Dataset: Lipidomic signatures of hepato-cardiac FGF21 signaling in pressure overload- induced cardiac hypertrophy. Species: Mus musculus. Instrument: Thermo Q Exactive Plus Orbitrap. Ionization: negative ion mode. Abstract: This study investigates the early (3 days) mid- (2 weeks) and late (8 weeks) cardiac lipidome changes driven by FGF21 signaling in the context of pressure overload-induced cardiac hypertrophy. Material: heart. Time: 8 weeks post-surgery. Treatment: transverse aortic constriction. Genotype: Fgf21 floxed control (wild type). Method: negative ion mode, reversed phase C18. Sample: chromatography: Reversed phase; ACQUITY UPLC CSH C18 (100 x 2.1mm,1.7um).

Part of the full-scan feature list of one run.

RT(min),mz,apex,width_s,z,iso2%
0.82,421.2258,8.7e4,7,-,-
0.82,555.2732,8.4e4,3,-,-
0.82,583.8731,8.0e4,3,-,-
0.83,353.2010,1.0e5,8,-,-
0.84,962.7990,4.3e5,4,1,-
0.84,850.8183,3.8e5,4,1,105
0.84,968.7901,3.1e5,4,1,43
0.84,848.8212,2.8e5,4,1,-
0.84,586.3157,2.2e5,4,1,-
0.84,854.8124,1.7e5,4,-,-
0.84,960.8022,1.6e5,4,1,-
0.84,251.2015,1.5e5,4,-,-
0.84,208.0972,1.3e5,3,-,-
0.84,269.2125,1.1e5,4,-,-
0.84,867.8085,1.0e5,4,-,-
0.84,856.8096,8.9e4,3,-,-
0.84,846.8239,8.7e4,4,-,-
0.84,869.8058,8.1e4,4,-,-
0.86,865.8116,6.3e4,5,-,-
0.87,658.8857,2.2e5,4,-,-
0.87,484.3283,2.0e5,5,-,-
0.87,772.8633,1.7e5,6,1,104
0.87,662.8797,1.6e5,4,-,-
0.87,776.8567,1.4e5,5,-,-
0.89,660.8830,2.1e5,4,-,-
0.89,562.3154,1.8e5,6,-,-
0.89,176.8582,1.2e5,6,-,-
0.89,770.8664,6.5e4,4,-,-
0.90,293.1796,2.0e5,4,-,-
0.90,349.8172,7.0e4,22,-,-
0.92,552.3102,3.4e5,4,-,-
0.92,1058.7963,2.8e5,4,-,-
0.92,233.1543,2.2e5,6,-,-
0.92,1056.7989,1.8e5,4,-,-
0.92,1060.7936,1.7e5,4,-,-
0.92,611.1912,1.6e5,6,-,-
0.92,753.1311,1.2e5,5,-,-
0.92,1054.8021,9.7e4,5,-,-
0.92,760.2620,9.7e4,3,-,-
0.92,291.0074,8.9e4,7,-,-
0.92,368.9998,6.0e4,13,-,-
0.94,158.0810,3.6e5,33,-,-
0.94,864.8665,1.3e5,3,-,-
0.94,866.8630,1.2e5,4,-,-
0.94,868.8605,1.1e5,4,-,-
0.94,610.1937,1.0e5,6,-,-
0.95,859.5883,2.0e5,9,1,23
0.95,624.2040,8.6e4,3,-,-
0.97,271.2281,2.0e5,6,-,-
0.98,538.3154,4.0e5,5,1,-
0.98,504.3101,3.5e5,7,1,-
0.98,678.3090,1.6e5,6,1,-
0.98,556.3261,9.6e4,3,-,-
0.98,712.2623,9.4e4,5,-,-
0.98,581.3214,8.3e4,6,-,-
0.98,554.3022,8.0e4,6,-,-
0.99,713.2600,1.0e5,6,1,-
0.99,253.2173,8.9e4,5,-,-
0.99,337.2061,7.3e4,3,-,-
0.99,362.2381,6.0e4,3,-,-
0.99,385.0315,6.0e4,8,-,-
1.01,158.8919,3.4e5,6,-,-
1.01,303.2332,8.4e4,4,-,-
1.02,422.3283,2.8e5,4,-,-
1.02,297.2437,1.8e5,4,-,-
1.02,486.3440,1.0e5,3,-,-
1.03,526.2943,2.3e5,3,1,-
1.03,514.3200,2.3e5,7,1,-
1.03,1083.6645,8.4e4,6,-,-
1.05,279.2331,3.7e5,5,1,-
1.05,488.3044,2.8e5,4,1,-
1.05,183.9162,1.8e5,28,-,-
1.05,468.3332,9.5e4,5,-,-
1.05,528.2733,8.7e4,3,-,-
1.06,526.3152,3.2e5,5,1,-
1.06,245.8946,2.8e5,16,-,-
1.07,536.2997,2.1e5,6,1,-
1.07,178.8577,1.6e5,9,-,-
1.07,176.8582,7.6e4,13,-,-
1.09,250.1447,6.2e4,4,-,-
1.10,243.9058,3.2e5,25,-,-
1.10,217.8776,2.2e5,12,-,-
1.10,338.8580,2.1e5,37,-,-
1.10,198.9034,1.8e5,14,-,-
1.10,171.8842,1.2e5,28,-,-
1.10,197.8557,9.4e4,36,-,-
1.10,302.8653,6.7e4,34,-,-
1.12,198.8635,2.7e5,7,-,-
1.12,623.1587,1.1e5,4,-,-
1.12,552.3312,8.8e4,4,-,-
1.12,262.9950,6.8e4,69,-,-
1.12,737.1368,6.7e4,3,-,-
1.13,249.1494,2.3e5,4,-,-
1.14,929.5652,3.1e5,5,-,-
1.14,540.3224,2.6e5,3,1,-
1.14,959.6115,2.3e5,6,-,-
1.14,564.2041,1.9e5,4,-,-
1.14,567.2015,1.7e5,4,-,-
1.14,613.2066,1.3e5,4,-,-
1.14,566.2038,9.4e4,3,-,-
1.14,485.2831,8.7e4,3,-,-
1.14,612.2091,8.4e4,4,-,-
1.14,532.2661,7.3e4,7,-,-
1.16,187.8877,4.0e5,8,-,-
1.16,465.2735,4.0e5,4,-,-
1.17,161.8928,3.6e5,10,-,-
1.17,158.0810,2.8e5,4,-,-
1.19,230.9877,6.2e4,20,-,-
1.20,624.3523,1.2e5,5,-,-
1.20,960.6152,1.1e5,6,-,-
1.20,231.9313,7.2e4,6,-,-
1.20,460.2841,7.0e4,5,-,-
1.23,859.5883,4.0e5,7,1,26
1.23,255.2329,4.0e5,4,-,-
1.23,689.2600,3.7e5,5,1,-
1.23,688.2618,3.1e5,5,-,-
1.23,530.3023,2.6e5,5,-,-
1.23,480.3002,2.6e5,5,-,-
1.23,557.3210,2.4e5,5,1,-
1.23,608.3187,1.6e5,5,-,-
1.23,762.6008,1.1e5,6,1,-
1.23,839.6195,1.1e5,7,1,-
1.23,643.2538,1.1e5,6,-,-
1.23,1061.6805,1.0e5,6,1,-
1.23,532.2994,8.8e4,5,-,-
1.23,214.9931,7.6e4,31,-,-
1.23,415.0215,6.7e4,12,-,-
1.23,479.0337,6.1e4,11,-,-
1.26,264.1607,9.1e4,7,-,-
1.26,536.2999,7.6e4,3,-,-
1.26,947.6116,6.8e4,4,-,-
1.27,592.3627,1.6e5,9,1,-
1.28,281.2489,2.6e5,4,1,-
1.28,330.8575,2.4e5,4,-,-
1.28,506.3254,1.3e5,5,1,-
1.28,470.3489,8.2e4,4,-,-
1.30,184.8630,1.5e5,24,-,-
1.32,178.8577,1.2e5,4,-,-
1.33,390.2691,2.6e5,3,-,-
1.33,584.3576,1.7e5,5,-,-
1.36,334.8557,3.4e5,25,-,-
1.36,332.8560,1.9e5,25,-,-
1.36,176.8582,7.4e4,8,-,-
1.37,524.3361,2.5e5,5,1,-
1.37,450.3594,1.3e5,4,-,-
1.37,349.8172,8.8e4,24,-,-
1.37,244.8291,6.3e4,24,-,-
1.39,178.8577,1.5e5,7,-,-
1.41,333.8567,3.3e5,25,-,-
1.41,243.9058,3.2e5,26,1,9
1.41,304.8661,1.1e5,25,-,-
1.41,302.8653,7.8e4,24,-,-
1.43,248.8257,3.7e5,25,-,-
1.43,526.3518,3.2e5,5,1,-
1.43,198.8636,2.7e5,26,-,-
1.43,180.8585,2.2e5,25,-,-
1.43,335.8568,2.2e5,24,-,-
1.43,183.9162,1.7e5,27,-,-
1.43,177.8589,1.4e5,24,-,-
1.43,210.8479,8.2e4,13,-,-
1.43,494.3257,7.0e4,5,-,-
1.43,228.8534,6.7e4,23,-,-
1.44,182.8556,7.4e4,24,-,-
1.44,176.8583,6.5e4,6,-,-
1.48,190.8583,8.6e4,25,-,-
1.49,161.8929,3.6e5,20,-,-
1.50,184.8887,3.9e5,24,-,-
1.50,245.8242,3.7e5,25,-,-
1.50,217.8776,2.6e5,25,-,-
1.50,466.2943,1.9e5,4,1,-
1.50,212.8487,1.3e5,24,-,-
1.50,218.8773,1.3e5,5,-,-
1.50,301.8664,6.9e4,25,-,-
1.50,192.8554,6.7e4,24,-,-
1.50,236.8415,6.4e4,21,-,-
1.51,462.2996,3.1e5,5,1,-
1.51,330.8577,3.0e5,23,-,-
1.51,216.8532,2.7e5,27,-,-
1.51,178.8577,1.4e5,6,-,-
1.51,247.8238,1.1e5,25,-,-
1.51,205.8770,9.0e4,25,-,-
1.51,176.8581,7.1e4,4,-,-
1.54,207.8778,1.2e5,25,-,-
1.55,198.9035,3.0e5,24,-,-
1.55,338.8581,2.1e5,25,1,-
1.58,171.8842,1.6e5,23,-,-
1.58,210.8478,7.4e4,4,-,-
1.58,197.8514,7.0e4,22,-,-
1.59,245.8159,6.3e4,23,-,-
1.61,242.8234,3.8e5,25,-,-
1.61,227.9066,1.2e5,26,-,-
1.61,204.8782,1.0e5,23,-,-
1.61,241.8252,7.6e4,24,-,-
1.62,258.9009,3.9e5,25,-,-
1.62,245.8946,3.5e5,25,-,-
1.62,178.8578,1.2e5,7,-,-
1.62,176.8584,7.2e4,8,-,-
1.63,341.8845,8.0e4,22,-,-
1.64,197.8558,1.2e5,25,-,-
1.64,298.8674,6.4e4,24,-,-
